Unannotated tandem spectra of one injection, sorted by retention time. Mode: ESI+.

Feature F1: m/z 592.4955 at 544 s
- top [over 60%]: 592.490
- high [25 to 60%]: 590.586 / 571.376 / 224.955
- mid [5 to 25%]: 388.837 / 579.603 / 590.436 / 252.877 / 566.619 / 184.951 / 310.300 / 93.942 / 405.351 / 565.378 / 320.856 / 432.905 / 538.318 / 362.917 / 381.330 / 561.712 / 282.269 / 589.397 / 589.995 / 454.830 / 309.321 / 443.899 / 411.287 / 589.922

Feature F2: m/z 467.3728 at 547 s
- top [over 60%]: 465.374
- high [25 to 60%]: 448.811 / 467.366 / 194.075 / 330.227 / 226.951 / 222.984 / 432.385 / 289.980
- mid [5 to 25%]: 372.824 / 435.420 / 354.332 / 313.316

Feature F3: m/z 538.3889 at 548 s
- top [over 60%]: 536.421 / 535.395 / 536.610 / 150.104 / 391.195 / 470.361 / 535.546 / 298.346 / 388.852
- high [25 to 60%]: 536.375 / 264.931 / 404.894 / 447.916 / 266.242 / 532.524 / 281.287 / 436.016 / 509.900 / 535.329 / 315.387 / 336.918 / 400.899 / 456.462

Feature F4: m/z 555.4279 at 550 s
- top [over 60%]: 555.420
- mid [5 to 25%]: 341.336 / 312.203 / 352.894 / 419.022 / 441.307 / 469.395 / 552.654 / 184.892 / 281.788 / 341.704 / 446.823 / 535.436 / 553.371 / 523.437 / 385.903 / 445.314 / 553.441 / 149.128 / 553.708 / 510.216 / 522.513 / 449.318 / 553.830
- low [up to 5%]: 145.101 / 270.150

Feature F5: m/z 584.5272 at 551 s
- top [over 60%]: 584.524
- high [25 to 60%]: 255.227 / 582.905 / 582.400
- mid [5 to 25%]: 283.263 / 256.229 / 311.290 / 227.196 / 394.102 / 243.945 / 311.922 / 444.852 / 226.955 / 199.165 / 237.095 / 284.270 / 281.237 / 371.227 / 581.383 / 399.057 / 147.869 / 352.902 / 416.260 / 464.381 / 552.285 / 220.107 / 490.829 / 270.969

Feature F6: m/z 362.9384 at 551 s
- top [over 60%]: 226.951
- high [25 to 60%]: 158.963
- mid [5 to 25%]: 294.939 / 361.327 / 320.865 / 361.206 / 95.979 / 293.229 / 361.156 / 162.961 / 285.244 / 325.976 / 360.975 / 360.313 / 226.780 / 324.143 / 295.944 / 295.062 / 345.237 / 231.856 / 227.158 / 230.189 / 269.313
- low [up to 5%]: 346.022 / 229.281

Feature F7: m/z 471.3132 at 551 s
- top [over 60%]: 468.400
- high [25 to 60%]: 226.954 / 402.300 / 241.182 / 260.091 / 468.305 / 184.110 / 193.122 / 469.393 / 261.100 / 432.111 / 424.798 / 463.455
- mid [5 to 25%]: 265.969 / 395.027 / 468.344 / 200.953 / 431.276 / 469.762

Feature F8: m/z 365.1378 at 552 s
- top [over 60%]: 365.133
- mid [5 to 25%]: 226.945 / 271.988 / 299.908 / 227.962
- low [up to 5%]: 232.101 / 159.964 / 203.915 / 243.099 / 363.181 / 287.004 / 283.002 / 158.966 / 203.066 / 362.026 / 227.058 / 273.026 / 230.808 / 363.015 / 299.195 / 363.235 / 322.278

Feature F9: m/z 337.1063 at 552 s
- top [over 60%]: 337.102
- mid [5 to 25%]: 335.225 / 170.145 / 143.123 / 303.308 / 135.116 / 200.854 / 230.989 / 321.322 / 119.093 / 261.119 / 303.279 / 335.184 / 181.886 / 315.800
- low [up to 5%]: 163.146

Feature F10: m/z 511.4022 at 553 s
- top [over 60%]: 511.395
- mid [5 to 25%]: 376.163 / 509.362 / 486.877 / 412.059 / 441.291 / 226.956 / 508.267 / 242.854 / 371.959 / 310.918 / 350.952 / 305.874 / 477.128 / 264.932 / 509.272 / 290.159 / 453.847 / 486.188 / 495.412 / 135.051 / 499.710 / 451.793
- low [up to 5%]: 469.395

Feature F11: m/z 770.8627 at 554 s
- top [over 60%]: 634.873 / 362.925 / 226.950
- high [25 to 60%]: 770.853 / 498.909 / 702.880 / 767.612 / 767.889 / 566.883 / 699.664 / 739.988 / 636.019 / 768.537 / 158.960 / 285.223 / 430.907 / 767.534 / 172.176 / 605.964 / 676.157 / 758.642
- mid [5 to 25%]: 740.026 / 291.163 / 727.834 / 500.904 / 689.869 / 700.348 / 700.411

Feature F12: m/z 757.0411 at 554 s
- top [over 60%]: 757.031
- mid [5 to 25%]: 754.599 / 754.539 / 337.111 / 755.538 / 753.628 / 753.541 / 713.399 / 712.374 / 754.048 / 280.114 / 670.950 / 518.862 / 732.734 / 456.845 / 731.469 / 226.956 / 237.030 / 753.815 / 694.860 / 713.433 / 725.597 / 753.258 / 476.867 / 362.921 / 753.187 / 641.477 / 653.882

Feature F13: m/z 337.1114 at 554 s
- top [over 60%]: 189.957 / 303.307 / 321.303 / 76.956 / 266.703 / 247.839 / 114.088 / 322.317 / 177.161
- high [25 to 60%]: 167.137 / 292.922 / 78.021

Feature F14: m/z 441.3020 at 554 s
- top [over 60%]: 262.907 / 354.841 / 351.781 / 306.898 / 371.173 / 439.165 / 227.116
- high [25 to 60%]: 438.498
- mid [5 to 25%]: 332.303

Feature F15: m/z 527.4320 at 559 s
- top [over 60%]: 527.432
- mid [5 to 25%]: 525.412 / 518.970 / 391.163
- low [up to 5%]: 146.892 / 332.388 / 432.652 / 474.808 / 237.921 / 525.262 / 524.354 / 525.360 / 294.203 / 111.956 / 121.092 / 415.268 / 508.423 / 381.290 / 522.863 / 410.298 / 273.183 / 525.305 / 226.948 / 440.729 / 521.807 / 184.888 / 521.698 / 234.928

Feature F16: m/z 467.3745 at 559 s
- top [over 60%]: 467.371
- mid [5 to 25%]: 429.366 / 264.950 / 217.162 / 339.935 / 459.806 / 332.062 / 465.216 / 465.379 / 166.082 / 229.159 / 158.957 / 397.288 / 464.384 / 336.020 / 451.352
- low [up to 5%]: 447.407 / 243.943 / 433.700 / 429.507

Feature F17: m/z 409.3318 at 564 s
- top [over 60%]: 409.326
- mid [5 to 25%]: 243.947 / 107.081 / 251.045 / 221.174 / 352.168 / 140.027 / 312.083 / 362.287 / 226.941 / 304.343 / 342.277 / 393.343 / 201.130
- low [up to 5%]: 405.711 / 361.776 / 282.068

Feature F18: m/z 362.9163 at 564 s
- top [over 60%]: 226.949
- high [25 to 60%]: 158.961
- mid [5 to 25%]: 361.196 / 360.184 / 262.043 / 96.858 / 135.950 / 357.872 / 244.105 / 361.233 / 89.012 / 110.072 / 342.664 / 90.982 / 228.954 / 294.166 / 92.084 / 154.887 / 183.897 / 194.027 / 227.959 / 259.032 / 360.313 / 176.882 / 234.161 / 245.104 / 256.259 / 319.916

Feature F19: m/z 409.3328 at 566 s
- top [over 60%]: 409.328
- mid [5 to 25%]: 184.881 / 406.708 / 298.316 / 232.985 / 226.957 / 312.838 / 407.352 / 406.399 / 257.083 / 407.310 / 221.174 / 206.153 / 338.112 / 371.170 / 250.170 / 343.213 / 242.923
- low [up to 5%]: 376.334 / 238.971

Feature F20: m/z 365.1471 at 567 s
- top [over 60%]: 226.951
- high [25 to 60%]: 227.956
- mid [5 to 25%]: 122.963 / 225.792 / 88.986 / 321.879 / 179.866 / 362.228 / 123.995 / 252.872 / 362.930 / 207.995 / 316.729 / 158.960 / 293.154 / 363.142 / 233.037 / 299.007 / 363.244 / 270.763 / 353.748 / 205.987 / 363.199 / 361.808 / 339.746 / 350.126 / 227.984

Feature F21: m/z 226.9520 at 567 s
- top [over 60%]: 158.965
- high [25 to 60%]: 137.093 / 109.098 / 184.985 / 211.173 / 199.985
- mid [5 to 25%]: 90.977 / 159.975 / 225.132 / 101.939 / 148.093 / 211.104 / 145.988 / 143.958
- low [up to 5%]: 190.996

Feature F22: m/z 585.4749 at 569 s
- top [over 60%]: 585.468
- mid [5 to 25%]: 255.237 / 583.471 / 201.162 / 318.179 / 529.361 / 276.929 / 284.898 / 437.191 / 128.922 / 317.902 / 582.461 / 285.251 / 446.887 / 311.290 / 415.019 / 283.254 / 457.336 / 294.929 / 312.303 / 228.206 / 362.926 / 385.075 / 544.242 / 226.948 / 365.140 / 380.822 / 448.905

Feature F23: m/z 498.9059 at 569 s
- top [over 60%]: 226.952 / 457.340 / 362.924 / 430.912
- high [25 to 60%]: 458.345
- mid [5 to 25%]: 498.899 / 158.965 / 497.379 / 493.568 / 428.887 / 450.014 / 346.223 / 475.353 / 362.865 / 233.097 / 294.938 / 496.322 / 496.269 / 295.079 / 224.998 / 497.316 / 215.017 / 373.090 / 226.229 / 456.836 / 201.801 / 207.071 / 278.156

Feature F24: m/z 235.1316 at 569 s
- top [over 60%]: 235.129
- mid [5 to 25%]: 138.982 / 177.156 / 233.091 / 97.074 / 160.968

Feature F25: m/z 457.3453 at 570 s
- top [over 60%]: 346.227 / 394.355 / 289.068 / 455.339 / 371.008 / 345.218 / 233.084 / 180.876 / 371.073
- high [25 to 60%]: 232.207 / 455.153 / 226.915 / 258.322

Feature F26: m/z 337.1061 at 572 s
- top [over 60%]: 335.130 / 191.174 / 319.290 / 240.224 / 281.116 / 335.181 / 226.213 / 299.732 / 321.313
- high [25 to 60%]: 307.127 / 334.009

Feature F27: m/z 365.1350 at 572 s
- top [over 60%]: 365.131
- mid [5 to 25%]: 158.961 / 226.953 / 160.970 / 200.797 / 227.941 / 174.884 / 181.084 / 220.960 / 299.195 / 228.124 / 281.210 / 244.998 / 339.965 / 363.231
- low [up to 5%]: 352.773 / 113.074 / 239.173 / 343.323

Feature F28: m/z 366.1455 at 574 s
- top [over 60%]: 159.964 / 330.227 / 266.174 / 321.703 / 297.240 / 243.108 / 223.909 / 358.167 / 109.095 / 313.235 / 266.713 / 211.994 / 252.875 / 363.437
- high [25 to 60%]: 158.964 / 361.217 / 98.130 / 349.351 / 300.733

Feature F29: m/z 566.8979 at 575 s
- top [over 60%]: 226.951 / 430.908 / 431.921
- high [25 to 60%]: 294.937 / 564.431 / 362.927 / 565.370 / 564.930 / 498.898 / 227.949
- mid [5 to 25%]: 218.910 / 260.092 / 353.070 / 158.964 / 283.254 / 455.362 / 362.857 / 564.637 / 295.955 / 365.145 / 292.922 / 563.942 / 363.164 / 564.495 / 106.100 / 552.796 / 563.900 / 363.238

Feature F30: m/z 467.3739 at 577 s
- top [over 60%]: 467.370
- mid [5 to 25%]: 227.245 / 353.250 / 427.881 / 243.948 / 158.969 / 465.363 / 351.837 / 435.204 / 465.274 / 464.051 / 345.390 / 446.218 / 465.214

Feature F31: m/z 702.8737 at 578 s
- top [over 60%]: 226.952 / 566.885
- high [25 to 60%]: 430.911 / 700.517 / 363.927
- mid [5 to 25%]: 498.894 / 158.970 / 625.423 / 699.833 / 635.878 / 666.453 / 701.129 / 416.220 / 700.776 / 194.131 / 567.892 / 618.454 / 211.152 / 227.951 / 348.192 / 657.747 / 431.909 / 297.996 / 571.064 / 699.490 / 699.661 / 312.299 / 419.230

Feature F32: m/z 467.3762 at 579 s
- top [over 60%]: 366.730 / 399.199 / 295.109 / 393.335 / 232.893 / 462.336 / 371.023 / 465.153 / 465.384 / 405.776
- high [25 to 60%]: 464.654 / 261.116 / 380.456

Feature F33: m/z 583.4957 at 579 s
- top [over 60%]: 583.489
- high [25 to 60%]: 581.048 / 581.472
- mid [5 to 25%]: 378.908 / 447.892 / 243.937 / 580.389 / 255.221 / 278.281 / 378.873 / 581.280 / 340.813 / 580.716 / 581.372 / 330.168 / 515.899 / 469.366 / 283.252 / 580.749 / 92.996 / 284.259 / 580.733 / 207.065 / 439.310 / 533.870 / 543.739 / 158.966 / 362.932

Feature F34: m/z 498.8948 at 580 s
- top [over 60%]: 226.949
- high [25 to 60%]: 362.925 / 430.919 / 158.960
- mid [5 to 25%]: 261.110 / 182.088 / 226.855 / 173.865 / 429.174 / 226.082 / 466.321 / 290.088 / 496.308 / 431.921 / 433.146 / 417.328 / 496.228 / 294.928 / 495.395 / 358.133 / 214.177 / 458.353 / 496.392 / 161.023 / 432.918 / 498.892 / 343.321 / 456.837

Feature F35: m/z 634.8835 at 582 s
- top [over 60%]: 498.901 / 362.928 / 226.947
- high [25 to 60%]: 158.965 / 283.264 / 430.917 / 632.453 / 253.215 / 281.233 / 310.276
- mid [5 to 25%]: 634.882 / 610.668 / 431.927 / 570.132 / 632.956 / 226.978 / 336.978 / 632.631 / 238.255 / 93.000 / 90.971 / 228.950 / 618.182 / 632.566 / 281.265 / 338.258 / 498.666 / 498.990

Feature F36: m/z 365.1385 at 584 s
- top [over 60%]: 365.134
- mid [5 to 25%]: 226.949 / 206.172 / 83.960 / 227.954 / 158.965 / 138.178 / 363.196
- low [up to 5%]: 261.953 / 307.278 / 318.903 / 223.170 / 243.835 / 90.974 / 292.217 / 252.878 / 279.072 / 362.830

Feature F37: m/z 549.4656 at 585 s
- top [over 60%]: 549.461
- high [25 to 60%]: 259.022 / 452.880 / 535.505 / 297.147 / 337.101 / 433.862 / 299.346
- mid [5 to 25%]: 295.267 / 313.139 / 342.871 / 277.209 / 479.805 / 298.342 / 217.868 / 320.879 / 547.528 / 516.484 / 343.136 / 547.444 / 534.473 / 380.809 / 478.146 / 547.826 / 365.294 / 547.356

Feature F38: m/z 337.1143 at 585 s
- top [over 60%]: 252.770 / 110.099 / 215.197 / 268.856 / 303.303 / 321.314
- high [25 to 60%]: 102.014 / 312.805 / 335.251 / 335.218 / 114.088 / 107.110

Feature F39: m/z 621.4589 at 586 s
- top [over 60%]: 221.168 / 619.450 / 596.388 / 595.732 / 588.386 / 340.355 / 107.083 / 619.401 / 277.173 / 552.321 / 226.953 / 173.157 / 604.049
- high [25 to 60%]: 598.889 / 352.890 / 546.415 / 584.462 / 420.885 / 618.601 / 195.881 / 263.152 / 304.260 / 153.050 / 437.177 / 505.170 / 619.522 / 158.959 / 343.103

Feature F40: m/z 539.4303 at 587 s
- top [over 60%]: 539.431
- high [25 to 60%]: 536.868 / 444.385 / 226.935 / 336.919 / 162.996 / 170.031
- mid [5 to 25%]: 306.901 / 537.883 / 158.963 / 177.169 / 506.378 / 537.274 / 265.969 / 536.610 / 362.943 / 523.250 / 471.337 / 289.142 / 132.987 / 505.094 / 537.353 / 508.953

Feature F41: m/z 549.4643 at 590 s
- top [over 60%]: 549.467
- high [25 to 60%]: 371.232 / 412.901
- mid [5 to 25%]: 437.137 / 546.384 / 471.832 / 226.949 / 547.330 / 277.215 / 295.240 / 391.146 / 547.447 / 188.980 / 530.026 / 547.414 / 481.256 / 540.914 / 410.228 / 298.350 / 276.959

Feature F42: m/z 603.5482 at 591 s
- top [over 60%]: 603.545
- high [25 to 60%]: 601.436 / 226.947
- mid [5 to 25%]: 430.907 / 601.999 / 263.137 / 317.162 / 363.905 / 503.175 / 219.208 / 570.352 / 302.850 / 295.319 / 404.320 / 299.149 / 363.935 / 513.356 / 491.320 / 294.943 / 447.898 / 566.887 / 318.180 / 600.559 / 317.669 / 498.899 / 601.544 / 362.929 / 365.140

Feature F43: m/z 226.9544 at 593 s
- top [over 60%]: 158.961
- high [25 to 60%]: 104.863 / 90.978 / 97.937 / 209.115 / 184.989 / 197.123 / 162.989 / 206.027 / 226.951
- mid [5 to 25%]: 114.951 / 212.258

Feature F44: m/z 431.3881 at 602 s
- top [over 60%]: 311.299
- high [25 to 60%]: 312.302 / 362.937 / 294.944 / 226.949 / 159.117 / 288.913 / 399.825 / 428.367 / 365.143 / 362.905 / 371.162 / 300.910
- mid [5 to 25%]: 429.320 / 362.920 / 429.389 / 331.179 / 273.916

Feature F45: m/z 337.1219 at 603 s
- top [over 60%]: 183.220 / 304.706 / 273.866 / 303.175 / 301.870

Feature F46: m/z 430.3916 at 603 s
- top [over 60%]: 430.390
- high [25 to 60%]: 311.298 / 428.372
- mid [5 to 25%]: 378.746 / 158.961 / 312.296 / 309.722 / 116.035 / 428.293 / 427.675 / 252.872 / 414.418 / 425.053 / 393.395 / 428.433 / 226.947 / 226.996 / 309.264 / 427.292 / 311.195 / 313.284 / 265.026 / 392.208 / 387.300 / 409.796 / 170.057 / 416.073 / 306.898

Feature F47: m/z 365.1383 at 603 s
- top [over 60%]: 365.133
- mid [5 to 25%]: 335.857 / 363.236 / 140.875 / 309.200 / 299.265 / 219.030 / 312.960 / 232.080 / 158.921
- low [up to 5%]: 286.034

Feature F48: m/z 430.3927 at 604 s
- top [over 60%]: 311.298 / 189.053 / 243.143 / 309.277 / 226.960 / 312.304 / 368.807 / 388.798 / 377.821 / 343.812
- high [25 to 60%]: 90.062 / 188.203 / 362.353 / 258.995 / 397.374 / 415.176 / 427.288 / 206.945 / 297.268 / 375.878

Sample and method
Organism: Homo sapiens
MS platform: maXis
Study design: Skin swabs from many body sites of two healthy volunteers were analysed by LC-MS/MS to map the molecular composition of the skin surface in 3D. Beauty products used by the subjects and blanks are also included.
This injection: extract: ethanol-water (1:1); material: skin swab; clinical group: healthy; method: electrospray ionization (positive), C18 reverse phase, maXis Impact
Data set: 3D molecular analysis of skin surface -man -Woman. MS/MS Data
